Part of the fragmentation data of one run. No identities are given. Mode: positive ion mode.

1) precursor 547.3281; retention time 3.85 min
164.0706 3
225.1368 6
299.1751 100
300.1789 19
301.1804 3
337.1063 4
422.2450 5
423.2462 4
547.3296 96

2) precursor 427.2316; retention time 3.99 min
95.0832 3
148.0799 3
169.0863 4
181.1013 3
211.0976 4
239.1254 3
243.1281 3
324.1536 3
355.2656 10
425.1788 3
425.2086 7
425.2489 10
425.2958 3
427.2314 100

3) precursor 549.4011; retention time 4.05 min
175.1192 8
227.1234 4
233.0740 4
299.1709 5
300.1763 4
307.1509 4
309.2034 4
337.1042 22
339.2795 4
496.3429 5
546.3553 4
547.2600 6
547.3221 5
549.4003 100

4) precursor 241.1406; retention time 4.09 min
109.0649 9
136.1220 8
149.0499 8
159.1005 9
163.0714 13
164.0779 22
181.0788 7
186.0962 8
188.0665 7
200.9382 9
221.0949 11
224.1382 9
229.1074 9
241.1374 100

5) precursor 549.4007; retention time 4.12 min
158.0961 4
175.1209 6
227.1313 2
233.0747 2
337.1029 14
338.1048 2
406.2122 3
531.3970 4
546.3058 5
546.3437 2
547.2491 6
547.2825 6
547.3216 5
549.4009 100

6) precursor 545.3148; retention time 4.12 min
169.0730 7
226.1072 7
227.1425 9
245.1167 7
321.2529 9
337.0983 22
346.1883 9
404.1950 19
420.2249 21
421.2384 11
531.3898 9
543.2833 18
543.3208 8
545.3123 100

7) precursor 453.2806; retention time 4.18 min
124.0748 6
171.0990 11
189.1088 7
211.0939 8
227.1274 8
235.0957 6
271.2005 6
297.0910 5
301.1522 7
312.1797 7
359.2245 8
451.2409 13
451.3050 6
453.2802 100

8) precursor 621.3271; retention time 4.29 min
299.1393 22
300.1430 12
301.1536 29
333.1767 13
337.1136 13
346.1889 10
392.1933 11
464.2180 36
465.2216 27
466.2281 13
589.3032 100
590.3043 46
591.3033 17
619.3438 15

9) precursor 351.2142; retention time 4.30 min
83.0724 3
109.0558 3
135.0042 3
165.1167 3
171.1180 4
211.1301 4
245.1539 7
285.0937 3
298.1903 3
335.2352 3
349.1692 7
349.1975 8
349.2274 3
351.2129 100

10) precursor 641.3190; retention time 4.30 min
301.1543 34
303.1520 20
329.1450 21
365.1379 16
407.1181 18
429.1762 19
431.1740 21
516.2338 100
517.2403 40
561.2311 17
611.2589 18
638.2778 17
639.3457 24
641.3152 61

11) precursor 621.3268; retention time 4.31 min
299.1374 15
301.1571 6
333.1815 13
337.1042 8
346.1881 10
406.2114 14
464.2203 13
465.2264 28
494.2286 9
587.2830 15
589.3003 100
590.2983 26
591.3217 7
619.3175 11

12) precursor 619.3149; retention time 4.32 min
152.0692 14
299.1369 69
300.1430 13
301.1545 14
337.1019 39
464.2167 13
494.2254 74
495.2221 34
587.2831 100
588.2861 50
589.2981 56
590.3156 17
591.3180 14
617.2954 26

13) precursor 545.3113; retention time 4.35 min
233.0763 9
240.1214 8
335.1858 7
337.1039 23
346.1915 9
347.1996 7
348.2069 9
360.1889 7
420.2296 43
421.2349 33
422.2359 14
423.2417 7
543.3047 12
545.3096 100

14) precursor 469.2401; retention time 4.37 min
104.0238 17
211.0916 19
215.0673 11
225.1038 12
249.1654 11
283.9589 11
285.1860 11
297.2160 13
306.1389 11
317.1986 14
449.2884 11
467.2290 26
467.2684 24
469.2394 100

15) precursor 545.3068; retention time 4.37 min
199.0922 9
253.1355 11
337.1042 25
344.1620 9
347.1983 15
372.6953 9
403.2137 11
405.9479 10
415.1342 10
420.2251 25
421.2351 29
422.2387 12
543.2908 13
545.3100 100

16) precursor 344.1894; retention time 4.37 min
105.0332 14
126.0551 6
149.0903 10
155.1087 11
156.1091 8
163.0749 100
164.0779 12
165.0556 6
169.1021 9
177.1450 6
233.1610 7
298.8844 7
310.2524 8
344.1905 11

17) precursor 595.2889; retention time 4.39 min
180.1045 9
193.0757 9
205.0996 10
303.1688 16
337.1026 100
338.1089 32
343.1620 12
469.2565 19
470.2693 12
561.2855 10
569.2894 11
592.3205 22
593.3138 23
593.3488 32

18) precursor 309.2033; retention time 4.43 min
123.0818 15
147.0871 10
147.1186 10
149.0860 10
193.1186 11
196.9037 11
205.0684 12
266.1173 9
288.1317 9
291.1927 15
293.2063 11
293.2287 10
307.1844 19
309.2029 100

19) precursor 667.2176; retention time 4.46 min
258.9407 9
303.0830 10
331.1886 10
335.9450 9
337.1077 55
349.2071 9
351.1765 10
353.0982 100
353.2294 17
354.1056 23
365.1383 10
369.1583 12
665.3287 9
665.3970 11

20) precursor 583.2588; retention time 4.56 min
123.0464 4
197.1035 5
251.1187 5
297.1234 66
298.1242 13
299.1414 5
337.1078 9
412.0593 5
451.2184 7
460.2464 5
562.8279 5
581.2830 8
581.3497 11
583.2521 100

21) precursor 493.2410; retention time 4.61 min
133.0966 4
201.0663 4
231.0884 4
305.1327 4
393.3118 6
439.2411 4
447.2419 6
475.1758 4
476.3258 5
490.2923 4
491.2336 8
491.2728 10
491.3054 10
493.2409 100

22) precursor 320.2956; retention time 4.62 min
80.0507 13
119.0894 5
124.0784 6
165.0306 6
177.1387 8
187.1424 5
195.1022 5
213.0838 6
242.1319 6
275.1561 6
275.1907 4
277.1530 4
303.1950 5
320.2946 100

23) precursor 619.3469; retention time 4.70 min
148.0748 27
172.9417 16
202.0833 40
203.0831 11
227.1260 18
307.1875 12
315.1672 62
327.1604 28
337.1043 41
405.2114 13
511.1999 11
617.1984 16
617.3450 35
619.3515 100

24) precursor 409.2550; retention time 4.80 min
107.0846 9
135.1145 11
183.1095 7
211.0876 10
223.1334 8
227.1418 8
249.1496 7
279.2311 9
335.1928 10
356.2611 9
371.2086 8
407.2318 9
407.3291 9
409.2594 100

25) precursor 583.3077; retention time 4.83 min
115.0593 10
138.0871 8
175.1046 10
267.1586 13
279.1514 14
337.1070 19
386.6845 8
428.1207 8
443.2402 8
580.2910 9
580.3627 24
581.2872 20
581.3282 26
583.3141 100

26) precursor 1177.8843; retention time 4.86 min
339.2683 5
355.2634 5
357.2782 100
358.2820 27
359.2852 5
373.2748 5
375.2888 35
376.2933 8
391.2849 7
749.5719 24
750.5742 13
767.5790 4
785.5920 11
786.5939 7

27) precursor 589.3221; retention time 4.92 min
157.0867 27
175.0980 34
189.1141 63
213.1123 85
227.1245 72
337.1113 30
383.2111 48
397.2203 36
401.2164 100
415.2339 59
553.3077 54
571.3063 73
586.4622 28
589.3301 52

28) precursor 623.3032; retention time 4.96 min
209.0794 7
210.0848 4
279.1921 5
301.1567 7
337.1026 10
337.2420 7
413.2563 6
435.1952 7
437.2177 16
600.8211 4
620.3900 7
621.3259 8
621.4153 30
623.3049 100

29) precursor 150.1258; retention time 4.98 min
105.0337 10
106.0356 2
109.1050 1
117.0581 2
120.0821 4
134.0845 2
135.1049 20
150.1271 100

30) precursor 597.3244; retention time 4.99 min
211.0852 4
227.1285 8
285.1103 4
291.1794 3
299.1706 2
309.1399 3
387.2362 3
409.2194 8
410.2126 2
437.2263 4
536.3121 3
595.2509 3
595.3467 20
597.3262 100

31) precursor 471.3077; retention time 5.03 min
119.0873 4
137.0616 3
184.0718 4
213.1592 4
247.1703 3
301.2552 3
411.2198 3
413.2651 4
445.2342 6
454.2733 4
455.3071 3
469.2472 3
469.2870 5
471.3093 100

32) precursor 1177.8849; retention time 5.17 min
195.1378 2
339.2673 3
357.2783 100
358.2813 26
359.2859 3
375.2886 10
376.2939 2
785.5930 29
786.5957 15
787.6003 4

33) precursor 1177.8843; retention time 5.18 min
275.2003 2
339.2670 4
357.2780 100
358.2814 27
359.2839 3
375.2882 10
376.2916 3
785.5916 38
786.5955 20
787.5972 5

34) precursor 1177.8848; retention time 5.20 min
181.1255 3
195.1311 2
215.1744 3
235.1655 4
243.2163 3
275.2015 5
321.2588 4
357.2783 100
358.2816 21
375.2851 7
376.2987 6
785.5885 29
786.5880 15
787.6085 7

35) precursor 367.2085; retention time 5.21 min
117.0936 3
186.1040 2
206.1538 2
211.0906 4
304.1320 2
329.2534 2
365.1353 100
365.2275 23
367.2086 59

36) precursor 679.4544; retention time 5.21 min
167.0116 4
227.1290 4
290.1796 5
337.1065 36
338.1080 12
365.1332 54
365.2253 10
366.1394 13
367.2097 14
379.1210 4
676.3782 4
677.3192 4
677.4370 16
679.4593 100

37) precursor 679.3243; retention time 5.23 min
211.2037 16
289.2415 12
335.2133 12
337.1014 100
338.1087 20
357.2797 15
363.2109 13
365.1324 98
365.1879 19
366.1425 19
415.2795 14
677.3433 14
677.4391 25
679.3251 45

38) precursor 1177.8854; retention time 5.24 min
195.1373 2
215.1791 3
221.1528 2
243.2098 2
339.2678 7
357.2785 100
358.2818 29
359.2846 4
375.2888 14
376.2928 4
767.5822 2
785.5930 46
786.5963 26
787.6000 7

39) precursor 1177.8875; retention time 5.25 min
195.1375 3
215.1791 3
247.1692 3
321.2580 3
339.2681 9
357.2792 100
358.2822 36
359.2851 4
375.2892 17
376.2926 4
767.5829 3
785.5942 44
786.5977 28
787.6014 8

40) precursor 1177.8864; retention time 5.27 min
215.1787 2
339.2678 6
357.2787 100
358.2823 26
359.2847 3
375.2888 14
376.2928 4
767.5822 2
785.5938 49
786.5974 25
787.6009 7

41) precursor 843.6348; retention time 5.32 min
135.1154 6
161.1333 6
213.1639 6
255.2149 7
311.2648 8
337.1056 6
357.2783 29
397.3096 100
398.3111 28
415.3208 93
416.3287 14
451.2715 5
452.2802 8
843.6378 19

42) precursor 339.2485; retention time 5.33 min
337.1042 100
339.2505 17

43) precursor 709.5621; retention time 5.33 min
135.1153 8
149.0590 46
245.2238 9
263.2355 20
281.2479 65
282.2511 7
299.2571 77
300.2617 14
315.1193 8
317.2682 33
339.2680 6
357.2777 100
358.2834 22
375.2888 9

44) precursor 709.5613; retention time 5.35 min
133.1000 7
149.0582 35
175.1473 7
263.2330 11
281.2485 67
282.2518 12
299.2569 63
300.2639 15
317.2708 22
318.2716 6
339.2576 7
357.2799 100
358.2826 25
375.2931 9

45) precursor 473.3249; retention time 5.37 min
127.0744 6
150.0652 8
231.1726 7
248.1652 6
263.0847 9
268.1265 6
279.2278 7
363.3079 6
424.6524 8
431.2498 8
449.2620 8
453.3076 9
471.3144 13
473.3221 100

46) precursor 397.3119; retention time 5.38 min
107.0833 20
109.1022 9
121.1018 15
197.0497 9
229.0778 9
241.1931 9
303.2326 10
315.3583 9
337.1043 10
361.2335 13
373.2240 10
386.6964 10
395.2772 14
397.3116 100

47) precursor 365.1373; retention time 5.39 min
163.0784 4
173.1118 2
177.1260 2
185.0459 3
195.0985 3
203.0376 2
235.1175 2
258.9851 2
271.2332 2
307.2201 2
323.6742 2
336.1537 2
363.2149 4
365.1369 100

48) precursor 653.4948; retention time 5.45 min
335.2180 2
337.1040 100
337.2340 59
338.1079 18
338.2357 11
339.1098 4
339.1687 3
339.2510 87
340.2544 17
651.3447 2

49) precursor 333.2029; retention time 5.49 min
90.9752 5
149.0607 56
150.0593 9
182.0968 5
183.9641 6
189.0344 6
207.0300 6
236.8730 5
249.0402 6
263.2387 5
273.1604 6
299.2631 5
309.6659 5
333.2049 100

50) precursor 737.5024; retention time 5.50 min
127.1087 5
163.0799 5
174.9973 5
188.1117 8
189.1065 5
235.1627 4
337.1049 6
365.1374 11
374.0821 5
391.2140 5
626.8979 7
735.3627 10
735.4288 12
737.5096 100

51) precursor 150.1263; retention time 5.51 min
105.0345 6
109.0669 1
119.0730 1
120.0780 2
134.0955 3
135.1043 11
150.1265 100

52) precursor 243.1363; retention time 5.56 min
102.9736 8
138.0267 11
147.1113 7
207.1151 7
225.1915 17
243.1351 100

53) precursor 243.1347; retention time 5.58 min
77.0044 9
83.0854 5
130.9674 6
180.0990 8
196.0217 11
196.0650 9
197.0471 6
201.1615 7
206.1907 9
225.1795 12
231.0735 10
241.2880 6
243.1351 100

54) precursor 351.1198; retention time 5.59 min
151.1125 3
165.0889 6
173.0878 2
195.1086 2
247.2038 2
287.6832 2
299.1409 3
317.2039 2
331.2375 3
333.2579 3
340.2138 3
340.7050 2
349.2340 9
351.1190 100

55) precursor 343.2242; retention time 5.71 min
105.0342 9
121.8373 4
135.0741 5
163.0764 32
164.0822 7
168.0836 3
249.2314 5
281.1381 4
292.2344 3
308.3080 4
320.0656 4
325.2550 4
339.1821 3
343.2227 100

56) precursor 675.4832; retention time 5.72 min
163.0730 3
191.0875 3
283.1193 3
337.0658 4
337.1039 7
338.0731 3
349.1636 4
349.2343 100
350.2392 17
357.1448 3
365.1326 26
643.3367 4
673.3183 3
673.4140 6

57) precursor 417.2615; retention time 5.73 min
95.0835 5
119.0842 10
123.0803 5
203.0382 5
215.1761 6
269.2329 7
300.9181 6
302.1735 6
315.2469 5
349.2355 7
357.1422 5
415.2667 6
415.3141 19
417.2640 100

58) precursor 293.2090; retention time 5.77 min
97.0991 7
101.0259 7
129.0476 6
133.1037 14
156.1120 7
174.9908 7
185.1001 7
187.0793 7
195.1181 6
259.2054 7
275.2118 7
275.7062 6
282.1651 12
293.2062 100

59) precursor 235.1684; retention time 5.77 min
86.0961 9
95.0799 9
109.1001 8
119.0866 8
125.0955 11
149.1285 8
162.1378 8
179.0851 7
179.1059 18
182.0992 7
190.9556 6
231.0890 14
233.0464 7
235.1690 100

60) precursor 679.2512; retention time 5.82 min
337.1044 100
338.1080 22
339.1075 4
365.1355 57
365.1970 2
366.1411 13
677.4016 2

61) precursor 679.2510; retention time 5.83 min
159.1214 3
225.1707 3
333.2055 3
337.1039 100
338.0524 4
338.1079 15
339.1029 3
365.0916 8
365.1364 62
366.1396 27
664.4295 3
676.3992 3
676.9028 4
677.4094 4

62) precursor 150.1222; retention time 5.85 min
89.0569 9
93.0710 5
95.0501 6
97.9913 5
105.0318 12
106.0384 5
134.0948 19
135.0623 7
135.1040 100
136.1073 8
148.1128 13

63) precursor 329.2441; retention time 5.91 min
81.0619 10
127.1082 9
149.0585 33
149.1332 8
161.1265 11
169.1258 8
211.9505 12
235.2044 9
273.2199 11
281.1979 13
287.1161 14
308.8954 8
327.2486 15
329.2426 100

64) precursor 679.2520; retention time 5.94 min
335.2177 4
337.1042 48
337.2031 2
338.1088 8
365.1357 100
366.1403 21
367.1400 4

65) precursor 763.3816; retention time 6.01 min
146.9833 3
203.0505 2
321.1457 5
337.1964 2
365.1357 24
366.1404 4
419.1759 2
419.2769 8
420.2722 3
421.2329 100
422.1873 2
422.2336 26
423.2484 3
761.5059 3

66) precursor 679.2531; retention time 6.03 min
337.1036 28
338.1080 6
365.1360 100
366.1390 24
367.1415 2

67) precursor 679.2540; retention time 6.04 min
337.1041 34
337.2047 3
338.1048 5
365.1354 100
366.1412 23
367.1362 4
677.4489 3

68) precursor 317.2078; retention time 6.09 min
83.0856 4
105.0330 8
107.0860 4
109.1008 4
117.0725 5
133.1019 8
137.1306 3
149.0588 100
149.1314 4
150.0619 16
159.1195 4
161.1244 5
257.1331 3
317.2100 90

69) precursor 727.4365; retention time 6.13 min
121.0649 3
133.0844 5
177.1076 4
349.1768 4
399.2883 3
407.1971 3
417.2568 4
451.2353 4
495.2562 2
507.2747 3
716.4439 4
724.9581 30
725.4645 17
727.4369 100

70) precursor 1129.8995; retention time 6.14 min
149.1317 4
195.1373 5
209.1525 4
249.1844 4
263.1999 4
323.2731 6
341.2834 12
359.2940 100
360.2972 25
735.5906 7
736.5966 4
753.6028 31
754.6062 15
755.6081 4

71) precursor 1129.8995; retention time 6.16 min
149.1314 4
177.1625 3
195.1373 5
249.1846 5
323.2729 5
341.2817 11
342.2859 5
359.2941 100
360.2970 29
735.5941 8
736.5945 5
753.6030 32
754.6044 17
755.6086 5

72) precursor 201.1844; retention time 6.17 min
83.0854 6
89.0559 14
97.1012 15
103.0714 4
109.1047 4
163.1435 9
165.1615 7
179.0809 7
201.1876 100

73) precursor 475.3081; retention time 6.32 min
85.0997 2
89.0590 7
102.0689 3
133.0865 3
188.1011 2
199.1296 4
232.1305 3
341.2076 3
373.2125 2
472.7936 4
472.8352 2
473.3445 97
475.3071 100

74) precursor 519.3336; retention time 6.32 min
89.0583 5
99.1145 2
133.0856 3
144.0752 2
177.1090 2
254.1426 3
301.2159 3
481.2876 1
482.3736 1
516.3203 2
516.8547 3
517.2585 2
517.3700 55
519.3339 100

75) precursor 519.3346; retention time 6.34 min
85.1040 5
89.0588 4
133.0865 7
166.0907 3
177.1118 4
188.1050 3
232.1250 2
276.1529 3
508.3423 4
508.8419 5
516.8243 3
517.3133 4
517.3707 47
519.3365 100

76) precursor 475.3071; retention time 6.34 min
80.0532 2
85.1018 4
89.0601 6
133.0851 9
146.0946 2
165.0909 3
177.1152 2
188.0945 2
221.1363 2
345.2370 2
373.2115 2
464.3172 4
473.3436 52
475.3069 100

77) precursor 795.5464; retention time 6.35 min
319.2245 1
323.2484 1
345.2384 1
495.3111 1
497.3018 1
499.3439 1
791.4927 1
791.5910 3
792.5841 1
793.5314 5
795.5463 100

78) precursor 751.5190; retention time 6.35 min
748.5633 1
749.5031 8
751.5203 100

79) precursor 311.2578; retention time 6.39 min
81.0697 100
83.0850 18
95.0847 85
97.1014 22
109.0999 53
121.1025 13
123.1160 18
135.1163 32
149.1317 13
163.1490 11
233.2247 29
251.2399 18
293.2521 23
311.2544 79

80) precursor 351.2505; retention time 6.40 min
151.1009 2
179.1418 1
207.0579 1
240.0335 2
260.9654 1
261.2016 1
295.2222 1
320.3583 3
333.2972 3
334.3061 2
347.3089 1
349.1846 1
349.2755 4
351.2490 100

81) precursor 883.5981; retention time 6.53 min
89.0583 1
177.1105 1
879.5125 1
879.6496 3
880.6497 2
881.6615 1
881.7001 1
883.5978 100

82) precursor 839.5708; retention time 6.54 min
133.0852 1
835.6182 3
836.6229 1
839.5709 100

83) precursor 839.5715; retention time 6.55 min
835.6220 3
836.6204 2
837.6190 1
839.5704 100

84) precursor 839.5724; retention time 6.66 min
89.0604 2
133.0896 1
835.6198 2
836.6306 1
837.5329 1
839.5724 100

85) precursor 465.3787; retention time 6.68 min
85.1023 24
89.0580 89
99.1162 19
133.0851 88
177.1115 61
183.2108 25
195.1250 12
221.1354 12
271.2611 11
283.1745 100
284.1789 12
315.2847 17
357.2829 10
465.3808 80

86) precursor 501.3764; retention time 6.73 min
89.0581 2
162.0066 1
226.9511 1
281.2867 1
348.2136 1
353.2875 1
355.7699 1
394.2408 1
413.2936 1
443.3351 4
486.3413 1
499.3535 1
499.3877 2
501.3759 100

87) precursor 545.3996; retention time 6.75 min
89.0608 1
142.9479 1
191.1807 1
265.2101 1
297.1834 1
319.1062 1
331.1988 1
337.1049 1
354.2644 1
487.3578 2
523.3636 1
537.3634 1
543.3688 1
545.4008 100

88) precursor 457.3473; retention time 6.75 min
101.0746 1
145.1038 2
189.1639 1
197.1358 2
207.1755 5
229.1593 7
230.1615 3
232.1319 1
233.1526 4
234.1603 3
437.3330 2
455.2830 2
455.3468 11
457.3456 100

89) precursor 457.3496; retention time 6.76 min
147.1145 2
166.0827 2
174.1402 2
189.1607 4
191.1112 2
207.1712 5
208.1734 2
229.1605 6
233.1551 5
247.1707 3
284.2155 2
437.3359 3
455.3485 16
457.3484 100

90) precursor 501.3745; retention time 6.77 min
89.0579 2
117.0930 2
137.1338 1
177.0927 1
226.9505 2
233.1698 1
241.0952 1
299.0489 1
435.9595 1
443.3451 2
493.8102 2
498.3232 2
499.3620 1
501.3736 100

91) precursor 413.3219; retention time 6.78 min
123.1177 1
147.1157 1
167.0793 1
173.1344 1
245.2393 2
251.0798 1
262.8969 1
276.2747 1
369.2344 1
383.2584 1
393.3006 1
411.2697 1
411.3055 1
413.3227 100

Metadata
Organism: Homo sapiens
Acquired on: maXis
Material: feces
Title: Danone fermentation study
